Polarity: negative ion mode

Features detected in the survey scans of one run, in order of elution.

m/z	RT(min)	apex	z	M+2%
134.897	13.61	4.2e1	-	-
708.508	13.61	6.1e0	-	-
200.857	13.62	1.4e1	-	-
170.836	13.63	3.4e1	-	-
125.879	13.63	5.1e0	-	-
199.854	13.64	2.1e1	-	-
201.849	13.64	6.1e0	-	-
112.993	13.65	9.1e0	-	-
183.016	13.66	9.1e0	-	-
160.845	13.67	1.3e1	-	-
162.990	13.67	6.1e0	-	-
112.984	13.68	1.3e1	-	-
465.324	13.68	6.1e0	-	-
168.842	13.69	2.2e1	-	-
174.826	13.69	1.1e1	-	-
168.838	13.70	2.2e1	-	-
123.905	13.70	8.0e0	-	-
485.288	13.71	3.7e1	-	-
136.895	13.71	2.5e1	-	-
114.938	13.71	2.0e1	-	-
118.900	13.71	8.1e0	-	-
114.935	13.72	1.8e1	-	-
283.791	13.72	6.1e0	-	-
118.993	13.72	5.0e0	-	-
125.933	13.72	1.5e1	-	-
321.210	13.72	7.1e0	-	-
134.896	13.73	4.1e1	-	-
159.869	13.73	5.4e0	-	-
187.869	13.73	4.2e0	-	-
475.820	13.74	3.0e0	-	-
102.944	13.75	1.4e1	-	-
138.885	13.75	8.1e0	-	-
135.898	13.75	8.1e0	-	-
127.880	13.75	8.1e0	-	-
137.010	13.76	2.5e1	-	-
197.852	13.76	7.9e0	-	-
168.839	13.77	2.5e1	-	-
200.861	13.77	1.8e1	-	-
153.875	13.77	8.5e0	-	-
103.923	13.77	4.1e0	-	-
182.899	13.77	4.1e0	-	-
118.905	13.78	9.5e0	-	-
170.838	13.78	3.6e1	-	-
172.835	13.80	3.4e1	-	-
707.483	13.81	1.5e1	-	-
146.937	13.81	7.1e0	-	-
485.297	13.83	3.6e1	-	-
174.864	13.83	2.5e1	-	-
136.889	13.83	2.0e1	-	-
155.870	13.83	6.1e0	-	-
104.927	13.83	5.1e0	-	-
137.014	13.84	2.3e1	-	-
486.298	13.85	1.5e1	-	-
174.831	13.85	1.4e1	-	-
195.811	13.85	1.2e1	-	-
209.835	13.86	4.1e0	-	-
199.855	13.87	3.1e1	-	-
293.179	13.87	1.1e1	-	-
163.869	13.87	8.1e0	-	-
518.972	13.87	6.1e0	-	-
136.895	13.88	2.5e1	-	-
114.938	13.88	1.6e1	-	-
160.850	13.88	1.5e1	-	-
129.934	13.88	6.1e0	-	-
146.943	13.88	4.1e0	-	-
368.976	13.88	4.1e0	-	-
168.839	13.89	2.7e1	-	-
200.857	13.89	1.7e1	-	-
180.859	13.89	7.1e0	-	-
113.929	13.90	1.4e1	-	-
112.987	13.90	1.4e1	-	-
198.864	13.90	5.1e0	-	-
325.196	13.91	2.5e1	-	-
174.834	13.91	1.8e1	-	-
216.859	13.91	1.7e1	-	-
178.979	13.91	3.0e0	-	-
117.928	13.92	2.9e1	-	-
197.862	13.93	9.1e0	-	-
123.907	13.93	9.1e0	-	-
406.295	13.93	8.1e0	-	-
163.862	13.93	6.1e0	-	-
125.930	13.94	1.7e1	-	-
161.870	13.95	1.4e1	-	-
339.212	13.96	9.1e0	-	-
117.932	13.98	3.2e1	-	-
637.151	13.99	7.3e0	-	-
685.510	13.99	4.1e0	-	-
174.828	14.00	1.1e1	-	-
743.509	14.00	6.1e0	-	-
325.199	14.00	3.4e1	-	-
405.279	14.00	3.0e1	-	-
112.987	14.01	1.4e1	-	-
162.986	14.01	4.1e0	-	-
144.927	14.03	2.1e1	-	-
200.857	14.04	1.9e1	-	-
205.841	14.04	4.1e0	-	-
112.983	14.05	1.0e1	-	-
172.872	14.05	9.2e0	-	-
192.839	14.05	6.1e0	-	-
167.861	14.05	5.1e0	-	-
134.895	14.06	4.5e1	-	-
125.930	14.07	1.7e1	-	-
299.780	14.07	7.1e0	-	-
707.489	14.08	1.5e1	-	-
197.812	14.08	1.0e1	-	-
405.274	14.10	2.4e1	-	-
168.840	14.11	2.9e1	-	-
353.211	14.11	1.5e1	-	-
925.233	14.11	7.1e0	-	-
325.185	14.11	3.6e1	-	-
144.925	14.11	2.1e1	-	-
885.489	14.11	4.1e0	-	-
200.864	14.12	1.9e1	-	-
101.933	14.12	1.6e1	-	-
197.854	14.12	1.2e1	-	-
300.883	14.12	7.1e0	-	-
127.870	14.12	6.1e0	-	-
178.979	14.12	4.1e0	-	-
136.891	14.13	2.0e1	-	-
485.289	14.14	3.0e1	-	-
128.930	14.14	7.1e0	-	-
162.988	14.14	7.1e0	-	-
321.219	14.15	7.9e0	-	-
129.941	14.15	5.1e0	-	-
170.835	14.16	3.4e1	-	-
159.866	14.16	9.1e0	-	-
168.837	14.16	1.9e1	-	-
743.490	14.16	6.1e0	-	-
195.819	14.16	4.1e0	-	-
102.949	14.17	8.3e0	-	-
263.170	14.17	8.1e0	-	-
168.843	14.18	2.1e1	-	-
120.899	14.18	6.1e0	-	-
199.856	14.20	3.6e1	-	-
118.929	14.20	1.8e1	-	-
113.928	14.20	1.0e1	-	-
184.863	14.20	8.1e0	-	-
160.849	14.20	7.1e0	-	-
833.447	14.20	6.6e0	-	-
265.149	14.20	6.1e0	-	-
164.839	14.20	4.1e0	-	-
1334.215	14.20	3.0e0	-	-
136.899	14.21	2.2e1	-	-
293.184	14.21	1.8e1	-	-
234.825	14.22	1.4e1	-	-
465.329	14.22	1.2e1	-	-
142.947	14.22	5.1e0	-	-
174.867	14.22	1.7e1	-	-
114.940	14.22	1.5e1	-	-
763.611	14.22	3.0e0	-	-
172.872	14.24	8.6e0	-	-
272.793	14.26	1.1e1	-	-
162.841	14.27	1.0e1	-	-
213.866	14.27	4.1e0	-	-
125.929	14.27	2.6e1	-	-
344.865	14.27	5.1e0	-	-
208.831	14.28	1.4e1	-	-
713.199	14.28	1.2e1	-	-
104.927	14.28	7.1e0	-	-
341.723	14.28	5.1e0	-	-
150.892	14.28	4.1e0	-	-
103.920	14.28	4.1e0	-	-
120.904	14.29	7.1e0	-	-
174.833	14.30	1.4e1	-	-
102.939	14.31	1.4e1	-	-
199.853	14.32	4.1e1	-	-
182.871	14.32	1.1e1	-	-
142.943	14.32	1.1e1	-	-
206.980	14.32	4.1e0	-	-
200.859	14.33	2.5e1	-	-
137.010	14.33	2.3e1	-	-
136.894	14.34	2.8e1	-	-
114.936	14.34	1.6e1	-	-
308.765	14.34	5.1e0	-	-
101.930	14.35	1.9e1	-	-
184.867	14.35	1.4e1	-	-
172.836	14.37	2.7e1	-	-
112.986	14.37	1.9e1	-	-
118.930	14.37	1.3e1	-	-
102.933	14.37	9.4e0	-	-
174.829	14.38	1.4e1	-	-
263.166	14.38	8.1e0	-	-
170.840	14.39	3.1e1	-	-
272.793	14.40	1.2e1	-	-
132.871	14.40	4.7e0	-	-
421.236	14.41	2.1e1	-	-
144.924	14.41	2.0e1	-	-
144.927	14.42	2.1e1	-	-
293.183	14.42	1.5e1	-	-
137.007	14.42	1.3e1	-	-
118.905	14.44	1.2e1	-	-
311.181	14.44	7.1e0	-	-
697.501	14.44	5.1e0	-	-
137.012	14.46	1.9e1	-	-
353.207	14.46	1.0e1	-	-
707.484	14.47	2.1e1	-	-
112.991	14.47	1.5e1	-	-
653.265	14.47	1.4e1	-	-
125.931	14.48	2.3e1	-	-
197.809	14.48	1.1e1	-	-
271.232	14.48	9.1e0	-	-
713.195	14.49	1.3e1	-	-
274.793	14.49	1.1e1	-	-
405.267	14.49	3.1e1	-	-
353.213	14.50	1.4e1	-	-
200.857	14.51	2.7e1	-	-
123.905	14.51	1.3e1	-	-
132.903	14.51	6.1e0	-	-
176.867	14.52	9.0e0	-	-
743.514	14.52	5.1e0	-	-
199.856	14.53	3.9e1	-	-
485.288	14.53	2.8e1	-	-
218.830	14.54	1.0e1	-	-
125.928	14.55	2.1e1	-	-
405.276	14.56	3.3e1	-	-
397.229	14.56	1.1e1	-	-
142.942	14.57	5.1e0	-	-
135.902	14.58	8.1e0	-	-
174.868	14.59	1.7e1	-	-
112.989	14.59	1.4e1	-	-
175.866	14.59	7.1e0	-	-
101.932	14.60	1.5e1	-	-
210.822	14.60	1.2e1	-	-
486.299	14.60	1.0e1	-	-
707.472	14.60	1.5e1	-	-
170.836	14.61	3.1e1	-	-
216.859	14.61	1.8e1	-	-
161.875	14.61	1.4e1	-	-
656.422	14.61	1.1e1	-	-
128.934	14.61	6.1e0	-	-
168.840	14.62	2.0e1	-	-
136.892	14.64	2.9e1	-	-
146.933	14.64	1.0e1	-	-
199.855	14.65	4.2e1	-	-
125.930	14.65	2.2e1	-	-
136.895	14.65	2.5e1	-	-
101.937	14.65	1.7e1	-	-
160.848	14.65	1.1e1	-	-
127.874	14.65	4.1e0	-	-
197.802	14.66	6.1e0	-	-
339.202	14.67	1.0e1	-	-
125.932	14.68	2.5e1	-	-
174.872	14.68	1.8e1	-	-
925.257	14.68	1.3e1	-	-
743.491	14.68	9.1e0	-	-
409.252	14.69	2.4e1	-	-
681.314	14.69	1.6e1	-	-
178.876	14.69	7.0e0	-	-
170.840	14.70	2.2e1	-	-
713.187	14.70	1.8e1	-	-
172.834	14.71	1.9e1	-	-
210.827	14.71	1.0e1	-	-
263.169	14.71	9.1e0	-	-
190.869	14.72	9.1e0	-	-
132.866	14.72	5.9e0	-	-
112.986	14.73	1.8e1	-	-
137.012	14.73	1.6e1	-	-
293.186	14.74	1.9e1	-	-
135.901	14.74	1.1e1	-	-
118.929	14.75	1.9e1	-	-
208.826	14.75	1.4e1	-	-
925.239	14.75	1.0e1	-	-
486.289	14.76	1.2e1	-	-
125.903	14.76	7.1e0	-	-
485.292	14.76	2.5e1	-	-
174.866	14.77	2.6e1	-	-
234.822	14.77	1.7e1	-	-
114.933	14.77	1.1e1	-	-
339.206	14.78	1.3e1	-	-
160.851	14.78	1.1e1	-	-
144.925	14.80	3.3e1	-	-
101.932	14.80	2.1e1	-	-
137.011	14.81	1.3e1	-	-
145.929	14.82	1.4e1	-	-
174.827	14.82	1.1e1	-	-
293.181	14.83	2.6e1	-	-
421.232	14.83	1.8e1	-	-
112.983	14.83	1.5e1	-	-
123.905	14.83	1.2e1	-	-
153.873	14.83	9.1e0	-	-
208.831	14.87	1.5e1	-	-
451.333	14.87	5.1e0	-	-
485.295	14.87	2.7e1	-	-
114.936	14.87	2.2e1	-	-
123.908	14.87	1.2e1	-	-
457.809	14.89	5.1e0	-	-
406.277	14.92	1.8e1	-	-
341.719	14.92	8.1e0	-	-
485.285	14.93	2.5e1	-	-
160.841	14.93	8.1e0	-	-
170.840	14.93	2.0e1	-	-
308.758	14.93	8.7e0	-	-
708.468	14.93	8.1e0	-	-
397.223	14.94	5.1e0	-	-
141.929	14.95	1.0e1	-	-
136.895	14.98	4.5e1	-	-
113.929	15.00	2.3e1	-	-
125.900	15.00	1.1e1	-	-
232.819	15.00	8.1e0	-	-
308.752	15.01	1.6e1	-	-
293.184	15.02	4.3e1	-	-
713.173	15.02	1.9e1	-	-
234.824	15.03	2.1e1	-	-
118.930	15.04	2.3e1	-	-
208.831	15.04	1.6e1	-	-
195.814	15.04	1.2e1	-	-
274.797	15.04	2.1e1	-	-
170.834	15.05	1.8e1	-	-
102.934	15.05	1.3e1	-	-
162.844	15.05	9.1e0	-	-
372.718	15.06	7.1e0	-	-
707.477	15.07	2.0e1	-	-
174.869	15.08	2.7e1	-	-
421.232	15.08	2.1e1	-	-
189.857	15.09	1.7e1	-	-
125.931	15.09	4.3e1	-	-
714.203	15.09	1.0e1	-	-
683.496	15.10	1.6e1	-	-
155.869	15.11	1.1e1	-	-
184.871	15.12	2.0e1	-	-
234.818	15.13	1.4e1	-	-
198.866	15.13	1.2e1	-	-
310.752	15.14	1.9e1	-	-
210.829	15.14	1.4e1	-	-
731.453	15.14	1.2e1	-	-
218.858	15.14	9.9e0	-	-
406.692	15.14	8.2e0	-	-
485.287	15.15	2.6e1	-	-
118.931	15.15	2.1e1	-	-
713.183	15.15	2.0e1	-	-
113.928	15.17	3.0e1	-	-
705.471	15.17	2.2e1	-	-
707.485	15.17	2.1e1	-	-
135.892	15.17	9.1e0	-	-
390.719	15.18	1.1e1	-	-
125.931	15.19	4.3e1	-	-
713.199	15.19	2.0e1	-	-
290.786	15.19	1.9e1	-	-
123.906	15.19	1.4e1	-	-
485.296	15.20	3.5e1	-	-
169.873	15.20	1.1e1	-	-
114.937	15.20	3.7e1	-	-
684.525	15.20	8.7e0	-	-
274.795	15.22	2.9e1	-	-
176.866	15.22	1.5e1	-	-
272.800	15.23	1.6e1	-	-
376.720	15.23	1.3e1	-	-
396.275	15.23	1.2e1	-	-
125.899	15.23	1.2e1	-	-
101.933	15.24	3.6e1	-	-
112.987	15.25	3.0e1	-	-
308.752	15.25	2.4e1	-	-
312.756	15.25	9.1e0	-	-
681.494	15.26	1.6e1	-	-
421.240	15.26	2.3e1	-	-
135.898	15.26	1.2e1	-	-
299.792	15.27	2.2e1	-	-
184.870	15.28	2.4e1	-	-
234.820	15.28	2.0e1	-	-
170.843	15.30	7.1e0	-	-
208.836	15.31	1.9e1	-	-
101.933	15.31	3.6e1	-	-
705.464	15.31	2.3e1	-	-
288.792	15.31	7.1e0	-	-
325.189	15.32	4.6e1	-	-
925.249	15.32	1.8e1	-	-
132.877	15.32	8.1e0	-	-
339.204	15.33	1.3e1	-	-
762.541	15.33	6.1e0	-	-
118.930	15.34	3.2e1	-	-
184.866	15.35	1.8e1	-	-
118.901	15.35	1.2e1	-	-
141.926	15.36	1.6e1	-	-
591.268	15.37	2.7e1	-	-
274.794	15.37	2.9e1	-	-
308.753	15.37	2.5e1	-	-
714.180	15.37	1.2e1	-	-
173.873	15.37	8.8e0	-	-
451.320	15.37	8.5e0	-	-
293.185	15.38	3.9e1	-	-
492.106	15.38	1.3e1	-	-
325.192	15.40	3.4e1	-	-
669.524	15.40	5.1e0	-	-
174.869	15.42	2.7e1	-	-
421.231	15.42	1.7e1	-	-
707.477	15.42	2.9e1	-	-
395.258	15.42	2.4e1	-	-
481.355	15.43	1.2e1	-	-
325.185	15.44	3.5e1	-	-
479.387	15.44	1.8e1	-	-
339.215	15.44	1.1e1	-	-
197.861	15.45	1.8e1	-	-
308.761	15.46	2.1e1	-	-
183.863	15.46	1.4e1	-	-
310.750	15.48	1.5e1	-	-
698.502	15.48	1.3e1	-	-
457.326	15.48	1.2e1	-	-
101.933	15.49	4.5e1	-	-
613.426	15.49	1.2e1	-	-
341.711	15.49	1.0e1	-	-
